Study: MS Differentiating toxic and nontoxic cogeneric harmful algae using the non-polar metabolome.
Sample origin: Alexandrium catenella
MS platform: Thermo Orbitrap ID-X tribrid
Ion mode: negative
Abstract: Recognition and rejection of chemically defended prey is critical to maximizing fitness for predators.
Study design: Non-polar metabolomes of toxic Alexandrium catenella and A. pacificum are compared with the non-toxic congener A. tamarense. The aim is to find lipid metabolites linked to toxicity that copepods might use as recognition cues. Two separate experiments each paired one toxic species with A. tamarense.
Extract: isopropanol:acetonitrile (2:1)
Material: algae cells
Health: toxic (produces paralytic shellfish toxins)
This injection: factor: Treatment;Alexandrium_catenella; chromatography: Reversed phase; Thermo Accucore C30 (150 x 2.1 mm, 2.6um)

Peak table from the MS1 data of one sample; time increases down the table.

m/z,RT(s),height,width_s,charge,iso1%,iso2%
351.008,470,8.5e4,10,-,-,-
158.975,470,8.0e4,6,-,-,-
593.082,471,9.6e4,7,-,-,-
1375.967,471,7.6e4,4,1,78,-
384.935,471,9.1e4,6,-,-,-
437.043,473,1.0e5,42,-,-,-
368.999,473,1.0e5,33,-,-,-
921.719,475,3.2e5,6,1,57,19
895.704,475,8.8e4,5,1,84,-
317.018,476,7.6e4,45,-,-,-
303.057,477,1.0e5,8,-,-,-
401.005,477,7.7e4,9,-,-,-
747.609,478,2.1e5,4,1,57,-
947.735,478,8.2e4,3,-,-,-
351.008,480,8.7e4,7,-,-,-
158.975,480,8.8e4,9,-,-,-
1390.008,481,1.4e5,3,1,60,-
384.935,481,1.3e5,7,-,-,-
452.923,481,1.0e5,7,-,-,-
1566.967,481,9.9e4,40,-,-,-
250.995,483,1.1e5,20,-,-,-
593.082,483,9.6e4,6,-,-,-
1227.861,484,1.0e5,4,1,102,40
401.005,485,8.8e4,12,-,-,-
209.004,486,1.0e5,52,-,-,-
351.008,489,8.5e4,12,-,-,-
241.011,490,1.1e5,118,-,-,-
1075.798,490,8.1e4,4,1,94,-
368.999,492,8.5e4,14,-,-,-
384.935,492,1.4e5,4,-,-,-
452.923,492,8.6e4,6,-,-,-
316.948,493,2.8e5,7,-,-,-
483.045,493,8.2e4,103,-,-,-
593.082,493,7.7e4,3,-,-,-
337.029,494,1.1e5,144,-,-,-
975.766,494,1.4e5,7,-,-,-
976.770,496,8.0e4,6,-,-,-
949.751,497,2.8e5,7,1,67,23
257.052,498,3.0e5,9,-,-,-
923.735,498,8.0e4,4,1,69,-
300.102,499,9.8e4,19,-,-,-
405.071,500,1.6e5,34,-,-,-
401.005,500,8.5e4,2,-,-,-
351.008,500,8.1e4,4,-,-,-
519.027,502,1.3e5,156,-,-,-
501.036,502,1.1e5,157,-,-,-
418.996,502,8.9e4,153,-,-,-
339.008,502,7.8e4,12,-,-,-
663.026,502,7.8e4,11,-,-,-
316.948,503,3.5e5,7,-,-,-
452.923,503,1.8e5,4,-,-,-
593.082,503,9.4e4,4,-,-,-
401.005,503,8.3e4,7,-,-,-
384.935,504,2.2e5,5,-,-,-
320.998,504,8.3e4,9,-,-,-
158.975,504,8.2e4,6,-,-,-
358.994,504,1.4e5,52,-,-,-
230.986,505,7.7e4,130,-,-,-
875.735,508,2.0e5,5,1,64,-
849.719,509,9.0e4,6,1,64,-
303.057,511,9.4e4,9,-,-,-
451.039,512,1.2e5,137,-,-,-
943.761,512,8.0e4,4,1,54,-
180.973,512,4.0e5,19,-,-,-
423.007,512,1.7e5,101,-,-,-
226.995,512,1.1e5,105,-,-,-
351.008,513,7.9e4,11,-,-,-
520.911,514,7.8e4,4,-,-,-
276.992,516,1.2e5,113,-,-,-
405.017,516,1.6e5,161,-,-,-
490.995,516,8.4e4,21,-,-,-
385.010,517,8.8e4,96,-,-,-
844.595,518,1.3e5,3,-,-,-
583.038,518,1.2e5,158,-,-,-
326.988,518,1.0e5,61,-,-,-
351.008,518,9.3e4,7,-,-,-
273.017,519,1.1e5,77,-,-,-
355.019,521,1.7e5,148,-,-,-
323.013,521,1.7e5,147,-,-,-
391.001,521,1.6e5,164,-,-,-
305.023,521,9.1e4,85,-,-,-
497.025,521,8.4e4,101,-,-,-
218.989,522,8.5e4,21,-,-,-
247.000,523,8.4e4,66,-,-,-
259.002,525,1.8e5,78,-,-,-
291.008,526,1.5e5,136,-,-,-
505.011,526,1.4e5,118,-,-,-
537.018,526,1.2e5,136,-,-,-
397.889,526,1.1e5,23,-,-,-
306.919,527,8.9e4,4,-,-,-
316.948,528,4.4e5,18,-,-,-
384.935,528,3.9e5,4,-,-,-
452.923,528,3.5e5,5,-,-,-
520.911,528,2.1e5,3,-,-,-
158.975,528,1.2e5,7,-,-,-
588.897,528,1.1e5,3,-,-,-
593.082,528,9.0e4,8,-,-,-
442.894,528,8.0e4,3,-,-,-
374.906,528,8.0e4,4,-,-,-
186.999,528,7.6e4,75,-,-,-
